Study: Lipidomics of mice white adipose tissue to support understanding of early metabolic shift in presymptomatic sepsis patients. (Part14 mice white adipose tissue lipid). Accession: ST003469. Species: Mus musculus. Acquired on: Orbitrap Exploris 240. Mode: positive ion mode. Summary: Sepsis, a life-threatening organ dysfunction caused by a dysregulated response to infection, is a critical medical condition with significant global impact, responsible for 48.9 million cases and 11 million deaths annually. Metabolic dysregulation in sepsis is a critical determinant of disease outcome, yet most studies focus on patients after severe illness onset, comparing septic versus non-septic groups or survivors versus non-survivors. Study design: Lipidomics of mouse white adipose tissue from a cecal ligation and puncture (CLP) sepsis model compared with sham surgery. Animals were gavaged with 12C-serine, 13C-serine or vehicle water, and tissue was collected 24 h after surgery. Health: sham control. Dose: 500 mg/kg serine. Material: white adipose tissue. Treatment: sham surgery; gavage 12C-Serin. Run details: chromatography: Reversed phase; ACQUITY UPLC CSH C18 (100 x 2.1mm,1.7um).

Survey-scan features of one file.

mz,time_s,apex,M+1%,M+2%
440.358,293,1.8e5,-,-
667.534,293,7.9e5,-,-
913.197,293,3.1e5,-,-
912.197,293,3.0e5,-,-
573.126,293,2.9e5,-,-
574.127,293,2.7e5,-,-
722.593,294,3.5e5,-,-
708.577,294,2.7e5,43,-
695.565,295,1.8e5,-,-
800.580,295,3.2e5,-,-
818.590,296,3.9e5,44,-
615.499,297,2.0e5,50,-
745.153,297,9.1e5,-,-
746.154,297,7.8e5,76,36
430.653,297,6.0e5,12,-
671.486,297,5.9e5,-,-
804.224,297,3.8e5,-,-
687.460,297,2.9e5,46,30
666.531,298,1.9e6,-,-
645.476,298,1.5e6,77,-
783.110,298,6.6e5,72,68
704.212,298,5.8e5,-,-
805.223,298,3.2e5,65,33
668.537,298,2.6e5,-,-
818.242,298,2.1e5,-,-
673.493,298,1.6e5,-,-
491.373,298,1.5e5,-,-
790.211,299,1.7e6,63,63
424.363,299,1.6e5,-,-
1289.946,299,1.6e5,75,-
414.431,299,1.5e5,-,-
430.988,299,4.2e5,52,-
836.199,300,1.1e6,85,71
752.545,301,1.9e5,54,40
519.139,302,8.4e5,52,30
503.108,302,4.5e5,44,28
624.255,303,1.6e5,59,29
704.582,304,2.1e5,43,20
802.595,304,1.5e5,57,-
818.239,305,2.4e5,80,64
912.197,307,1.9e5,82,71
566.213,308,2.8e5,55,33
822.146,308,2.1e5,83,73
972.164,309,2.5e5,87,84
429.373,309,3.9e5,39,-
469.365,309,1.6e5,-,-
700.253,311,1.5e5,63,35
684.454,311,2.4e5,49,-
595.137,311,2.2e5,56,36
552.197,312,2.8e5,50,23
536.170,312,2.7e5,-,-
537.169,312,1.8e5,34,-
535.170,313,4.7e5,-,-
504.441,313,1.6e5,31,-
926.249,314,4.3e5,88,82
379.014,315,1.6e5,-,-
645.476,315,4.3e5,82,-
800.581,316,1.5e5,61,-
669.155,318,7.6e5,62,47
689.181,318,4.5e5,53,17
714.215,318,1.8e5,72,42
1036.255,319,3.3e5,80,60
1026.226,319,3.3e5,61,-
1018.195,319,1.6e5,49,48
780.554,320,5.2e5,51,13
1028.225,320,3.7e5,61,35
520.333,320,1.6e5,-,-
804.226,321,2.0e6,75,59
783.110,321,1.4e6,68,67
767.135,321,1.1e6,68,57
818.241,321,6.9e5,77,62
745.154,321,3.5e5,69,53
672.164,321,2.8e5,65,48
1007.301,321,2.6e5,66,70
612.200,321,5.1e5,62,45
788.196,321,1.6e5,64,-
462.147,322,1.6e6,36,21
445.120,322,9.6e5,42,26
701.559,324,3.6e5,37,-
894.998,326,1.8e5,-,-
470.369,326,1.5e5,-,-
426.431,327,2.8e5,41,-
258.098,327,1.6e5,-,-
355.070,327,9.0e5,29,21
926.250,327,3.5e5,78,66
697.254,327,2.9e5,-,-
933.361,327,2.0e5,94,-
914.347,327,1.8e5,97,-
675.199,327,1.6e5,67,-
495.889,327,1.5e5,-,-
671.183,328,3.8e5,64,-
969.261,328,2.9e5,89,65
304.300,328,2.9e5,-,-
954.243,328,2.7e5,62,44
577.127,328,2.4e5,-,-
818.281,328,1.9e5,-,-
684.256,328,1.9e5,69,-
690.268,328,1.8e5,-,-
578.127,328,1.7e5,-,-
912.197,329,2.0e6,87,84
202.078,329,2.0e6,16,-
684.454,329,1.1e6,57,18
712.293,329,6.9e5,59,42
691.171,329,6.0e5,47,54
726.305,329,5.6e5,63,47
203.086,329,4.0e5,-,-
940.229,329,4.0e5,95,100
968.260,329,2.9e5,-,-
804.265,329,2.8e5,62,-
711.268,329,2.0e5,-,-
540.447,329,1.5e5,-,-
719.540,329,1.5e5,-,-
611.365,329,4.2e5,-,-
612.370,329,3.1e5,-,-
299.062,329,2.9e5,-,-
744.260,329,2.4e5,58,41
1001.268,329,1.7e5,69,-
656.425,329,1.6e5,-,-
514.395,329,1.5e5,-,-
892.542,329,1.5e5,61,-
837.620,330,5.1e5,55,23
419.314,330,3.0e5,39,-
716.229,330,8.1e5,66,51
383.331,330,3.0e5,36,-
517.903,334,1.7e6,67,-
1034.798,334,4.0e5,66,23
345.604,334,2.1e5,76,-
784.111,335,3.4e5,-,-
741.195,335,2.2e5,67,57
804.227,336,6.1e5,79,62
818.240,336,4.8e5,75,63
767.136,336,4.6e5,66,54
783.110,336,4.1e5,-,-
745.154,336,3.0e5,76,65
785.108,336,2.8e5,46,28
832.295,336,2.3e5,83,-
790.212,337,1.6e6,72,51
788.269,340,2.9e5,74,60
926.251,340,2.0e5,78,-
612.200,342,7.6e5,56,42
968.260,342,6.3e5,85,77
877.160,342,1.7e5,82,-
933.127,342,1.7e5,79,93
912.197,343,1.6e6,84,76
940.228,343,7.1e5,83,73
954.243,344,2.7e5,85,70
740.547,346,2.2e5,69,-
754.561,346,1.4e6,43,12
698.499,346,8.1e5,55,11
707.112,346,1.5e5,-,-
726.530,347,3.0e5,53,23
214.918,347,2.2e5,-,-
830.569,347,2.1e5,-,-
496.421,347,1.6e5,-,-
728.230,348,2.2e5,-,-
729.230,348,1.7e5,63,-
714.214,348,9.1e5,-,-
715.215,348,7.1e5,64,32
865.232,348,3.9e5,65,40
780.553,348,2.3e5,39,-
805.265,348,1.8e5,66,32
203.086,348,1.8e5,-,-
803.160,348,1.7e5,-,-
836.199,349,1.8e6,82,63
864.231,349,3.2e5,-,-
762.507,349,2.2e5,47,-
802.163,349,2.0e5,-,-
669.156,349,1.9e5,57,76
730.537,350,4.3e5,45,27
801.161,350,2.4e5,-,-
940.228,352,1.1e6,79,75
525.046,352,3.1e5,91,-
787.065,352,2.7e5,112,-
954.244,353,4.3e5,84,81
968.260,354,1.4e6,84,84
933.127,354,3.0e5,77,82
917.147,354,2.2e5,88,89
788.269,354,1.7e5,-,-
642.531,355,4.4e5,40,-
647.145,355,2.4e5,74,-
648.147,355,1.8e5,-,-
371.101,356,1.7e6,30,16
654.247,356,1.1e6,56,38
517.902,356,7.0e5,72,-
445.120,356,6.8e5,33,20
355.070,356,2.8e5,34,25
668.264,356,2.0e5,63,-
242.121,356,1.7e5,-,-
1034.798,357,1.8e5,-,-
832.294,357,1.7e5,82,62
741.196,357,1.7e5,-,-
402.349,358,4.6e5,35,-
696.578,359,3.3e5,46,-
724.609,359,2.1e5,-,-
533.420,359,1.6e5,-,-
710.593,359,1.6e5,66,-
673.502,360,4.6e5,46,17
689.475,360,1.7e5,-,-
368.389,360,1.7e5,-,-
385.347,361,2.0e5,30,-
804.225,362,2.8e5,71,56
783.110,362,2.2e5,66,59
818.239,362,1.6e5,72,55
745.154,362,1.5e5,-,-
593.158,362,1.5e6,56,39
790.212,363,7.3e5,73,58
668.546,365,1.0e6,45,-
972.163,365,1.6e5,96,91
445.368,367,1.6e5,-,-
389.397,368,3.2e5,-,-
300.145,368,3.6e5,-,-
482.405,368,2.6e5,-,-
730.245,368,2.4e5,-,-
685.187,369,1.8e6,-,-
686.186,369,1.5e6,-,-
595.136,369,1.3e6,53,41
687.185,369,1.1e6,-,-
723.143,369,5.9e5,45,-
688.184,369,8.3e5,28,-
806.570,370,1.6e6,-,-
429.089,371,9.8e5,-,-
371.101,372,1.6e6,-,-
225.043,372,1.1e6,-,-
285.010,372,9.6e5,-,-
227.451,372,8.5e5,-,-
835.230,372,6.8e5,-,-
223.064,372,6.2e5,-,-
952.323,372,5.7e5,-,-
519.139,372,5.1e5,-,-
268.978,373,1.8e6,-,-
853.356,373,1.4e6,-,-
445.120,373,1.3e6,-,-
857.203,373,1.3e6,63,-
212.566,373,1.2e6,-,-
212.816,373,9.0e5,-,-
213.065,373,8.3e5,-,-
281.051,373,5.9e5,-,-
213.059,373,5.8e5,-,-
359.028,373,1.8e6,-,-
891.278,373,1.4e6,-,-
360.028,373,7.9e5,-,-
212.810,373,7.0e5,-,-
912.200,373,6.9e5,-,-
877.262,374,1.7e6,-,-
240.096,375,5.6e5,-,-
884.280,376,9.0e5,-,-
914.197,376,5.0e5,-,-
564.251,377,1.1e6,44,-
779.231,377,2.9e5,-,-
582.473,379,1.7e6,34,11
519.139,379,8.1e5,50,28
654.247,379,4.2e5,54,40
503.107,379,1.8e5,-,-
609.188,379,3.8e5,60,49
794.413,379,1.9e5,-,-
992.738,379,1.7e5,-,-
723.143,381,2.0e6,65,63
563.074,381,4.0e5,-,-
728.231,381,2.9e5,50,-
564.075,381,2.5e5,54,-
716.230,381,2.3e5,60,-
758.276,382,3.6e5,56,52
744.260,383,1.6e6,74,51
707.169,383,8.5e5,62,51
689.184,383,4.5e5,37,-
579.106,383,3.3e5,56,49
841.154,383,2.2e5,74,64
801.161,383,2.1e5,-,-
819.172,384,5.6e5,70,67
857.129,384,2.1e5,69,76
864.228,384,8.6e5,86,62
912.197,384,8.2e5,75,66
450.431,384,6.6e5,39,-
968.260,384,2.8e5,85,75
987.216,384,1.8e5,-,-
726.531,385,1.6e6,53,15
940.228,385,3.3e5,81,66
724.514,385,1.9e5,52,-
768.580,385,1.5e5,51,-
740.547,386,7.8e5,43,13
681.472,386,5.1e5,46,14
804.550,386,1.6e5,-,-
560.903,387,4.0e5,64,-
986.216,387,2.3e5,-,-
988.215,387,1.9e5,62,-
714.507,389,1.0e6,44,13
522.150,390,5.8e5,48,35
519.139,391,2.8e5,-,-
760.200,392,6.8e5,72,62
654.247,392,4.7e5,-,-
892.257,392,2.8e5,-,-
893.258,392,2.6e5,82,40
655.248,392,3.3e5,48,-
258.098,393,1.6e5,-,-
967.260,394,3.0e5,-,-
976.289,394,2.5e5,88,-
957.233,394,2.2e5,-,-
948.335,394,1.5e5,-,-
728.230,395,1.6e6,67,-
716.229,395,1.4e6,-,-
717.230,395,1.1e6,68,30
958.230,395,2.7e5,-,-
956.233,395,2.2e5,-,-
593.158,395,2.1e5,-,-
775.253,395,1.8e5,-,-
633.508,395,1.7e5,-,-
514.395,395,1.5e5,-,-
558.421,395,1.5e5,-,-
684.203,396,3.7e5,-,-
612.163,396,3.7e5,31,29
764.523,396,2.7e5,57,-
594.158,396,2.1e5,-,-
203.081,396,2.1e5,-,-
690.183,396,1.9e5,-,-
657.193,396,1.7e5,-,-
1030.432,396,1.6e5,-,-
731.038,396,1.6e5,-,-
473.377,396,1.5e5,-,-
758.276,396,1.5e6,72,60
651.145,396,1.2e6,61,45
563.074,396,1.1e6,56,40
580.106,396,5.0e5,-,-
770.141,396,3.4e5,74,-
476.003,396,2.4e5,-,-
656.195,396,2.3e5,-,-
658.511,396,1.6e5,-,-
687.185,397,1.9e6,44,19
579.106,397,8.2e5,-,-
203.086,397,5.1e5,-,-
581.104,397,3.6e5,34,-
769.140,397,3.5e5,-,-
704.293,397,2.2e5,-,-
774.252,397,1.9e5,-,-
523.098,397,1.7e5,-,-
779.736,397,1.6e5,-,-
791.122,397,1.6e5,-,-
202.078,398,1.9e6,-,-
655.195,398,3.3e5,-,-
475.003,398,3.3e5,-,-
368.425,398,2.4e5,-,-
727.234,398,1.9e5,-,-
959.229,399,1.7e5,74,-
659.491,400,6.3e5,82,-
439.997,400,2.8e5,84,-
913.198,400,8.0e5,86,45
968.259,400,6.2e5,72,55
966.260,400,4.3e5,-,-
978.287,400,2.0e5,-,-
957.235,400,1.7e5,-,-
912.197,401,8.3e5,-,-
376.396,401,6.1e5,27,-
742.561,401,1.3e6,38,-
758.583,401,3.0e5,-,-
570.547,402,1.9e6,40,9
764.546,402,5.0e5,47,-
780.510,402,2.0e5,47,-
371.240,402,1.7e5,24,-
756.554,403,3.6e5,48,-
744.554,403,7.7e5,42,17
1000.268,405,3.0e5,97,77
371.264,407,2.3e5,50,-
864.230,409,2.5e5,75,63
725.557,409,2.3e5,42,-
520.225,409,2.0e5,48,26
836.199,409,6.7e5,80,70
640.232,411,5.5e5,58,44
740.522,413,9.0e5,45,12
806.569,415,1.4e6,52,27
940.228,415,3.7e5,92,74
416.365,416,7.1e5,29,-
910.218,416,2.5e5,81,-
706.539,419,2.8e5,-,-
760.199,421,3.3e5,71,55
604.494,422,2.3e5,47,-
1000.269,423,1.5e5,98,80
986.216,423,2.7e5,96,86
760.628,425,1.7e5,54,-
737.641,426,2.2e5,-,-
659.490,426,1.7e5,102,-
592.494,427,2.9e5,34,-
832.584,427,2.1e5,60,-
686.219,428,3.8e5,66,51
836.544,429,3.8e5,-,-
662.232,431,1.6e5,41,-
729.590,432,2.5e5,45,-
767.188,433,2.4e5,-,-
684.204,433,1.9e5,-,-
429.089,433,3.2e5,-,-
837.547,433,2.0e5,-,-
723.539,433,1.6e5,-,-
667.177,434,1.2e6,61,50
801.324,434,9.5e5,77,33
786.311,434,6.1e5,63,55
745.193,434,3.9e5,-,-
836.198,434,3.2e5,70,75
771.273,434,3.1e5,-,-
746.190,434,3.1e5,-,-
355.070,434,2.9e5,34,-
359.029,434,2.5e5,29,-
758.276,434,2.1e5,73,-
